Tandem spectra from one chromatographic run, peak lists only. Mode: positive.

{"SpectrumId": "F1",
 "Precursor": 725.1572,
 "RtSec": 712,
 "peaks": {"725.1577": 100, "706.8240": 19, "706.4862": 12, "438.2931": 8, "467.3147": 7, "409.2649": 6, "503.3272": 6, "186.1260": 6, "505.3392": 6, "438.7921": 5, "554.3765": 5, "677.4641": 5, "380.2479": 5, "706.1476": 5}}

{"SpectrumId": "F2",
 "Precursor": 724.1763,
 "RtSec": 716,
 "peaks": {"409.2688": 100, "679.4571": 76, "447.2925": 64, "467.3059": 61, "525.3467": 60, "186.1246": 48, "563.3778": 43, "389.2476": 40, "554.3607": 40, "621.4267": 39, "496.8400": 38, "505.3298": 37, "351.2329": 37, "438.2937": 37, "496.3308": 35, "439.2896": 33}}

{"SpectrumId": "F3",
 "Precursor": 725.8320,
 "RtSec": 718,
 "peaks": {"725.8315": 100, "438.2927": 4, "496.3294": 4, "409.2679": 4, "351.2255": 4, "525.3525": 3, "447.3022": 3, "467.3101": 3, "554.3670": 3, "563.3797": 3, "389.2506": 2, "380.2492": 2, "409.7687": 2, "175.1325": 2, "186.1265": 2, "706.4802": 2, "505.3323": 2, "273.1879": 2, "380.7459": 2, "215.1389": 2, "438.7884": 2, "525.8522": 2, "115.0733": 2, "621.4365": 2, "496.8431": 2, "679.4606": 1, "583.4149": 1, "677.4376": 1}}

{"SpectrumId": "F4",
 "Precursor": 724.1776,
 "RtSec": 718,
 "peaks": {"438.2887": 100, "467.3095": 81, "409.2677": 75, "525.3480": 72, "679.4568": 70, "389.2520": 49, "496.3274": 47, "621.4255": 47, "438.7894": 45, "380.2502": 42, "505.3301": 37, "409.7678": 35, "371.2421": 32, "186.1215": 31, "351.2252": 31, "525.8559": 28, "380.7509": 27, "680.4659": 27, "157.1047": 27, "429.2882": 25, "495.3199": 25, "583.3873": 24, "117.0949": 24, "447.2928": 23}}

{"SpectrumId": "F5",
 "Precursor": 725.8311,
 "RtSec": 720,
 "peaks": {"725.8314": 100, "438.2874": 5, "409.2664": 4, "467.3091": 3, "496.3250": 3, "447.2938": 3, "621.4292": 3, "563.3790": 2, "380.2491": 2, "505.3388": 2, "525.8591": 2, "525.3593": 2, "175.1323": 2, "467.8176": 2, "389.2544": 2, "438.7949": 2, "554.3684": 2, "117.0915": 2, "233.1749": 2, "506.3405": 2, "439.2906": 1, "466.8072": 1, "400.2647": 1, "244.1659": 1, "342.2187": 1, "497.3325": 1, "679.4775": 1, "371.2373": 1}}

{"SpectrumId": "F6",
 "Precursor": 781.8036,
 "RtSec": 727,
 "peaks": {"725.4960": 100, "725.8315": 99, "726.1646": 67, "726.5013": 30, "726.8346": 15}}

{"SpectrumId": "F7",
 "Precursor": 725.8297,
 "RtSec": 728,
 "peaks": {"725.8316": 100, "438.2888": 3, "409.2672": 2, "467.3112": 2, "447.2926": 1, "496.3307": 1, "389.2513": 1, "621.4159": 1, "525.8500": 1, "380.2469": 1, "525.3485": 1, "563.3786": 1, "467.8131": 1, "679.4659": 1, "496.8320": 1, "342.2224": 1, "157.1061": 1, "409.7678": 1, "438.7920": 1, "117.0911": 1, "505.3382": 1, "313.1981": 1, "99.0799": 1, "554.3685": 1, "497.3313": 1, "622.4150": 1, "554.8795": 1}}

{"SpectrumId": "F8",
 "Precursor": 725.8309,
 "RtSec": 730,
 "peaks": {"725.8313": 100, "467.3127": 2, "525.3512": 2, "447.2941": 1, "706.1430": 1, "409.2738": 1, "389.2488": 1, "496.3357": 1, "438.2896": 1, "679.4682": 1, "467.8092": 1, "621.4174": 1, "409.7667": 1, "331.2115": 1, "342.2227": 1, "706.4835": 1, "380.2421": 1, "215.1491": 1, "233.1765": 1, "380.7498": 1, "226.9482": 1, "706.8071": 1, "505.3370": 1, "506.3407": 1, "612.9151": 1, "583.3940": 1}}

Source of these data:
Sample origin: Homo sapiens
MS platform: maXis
Preparation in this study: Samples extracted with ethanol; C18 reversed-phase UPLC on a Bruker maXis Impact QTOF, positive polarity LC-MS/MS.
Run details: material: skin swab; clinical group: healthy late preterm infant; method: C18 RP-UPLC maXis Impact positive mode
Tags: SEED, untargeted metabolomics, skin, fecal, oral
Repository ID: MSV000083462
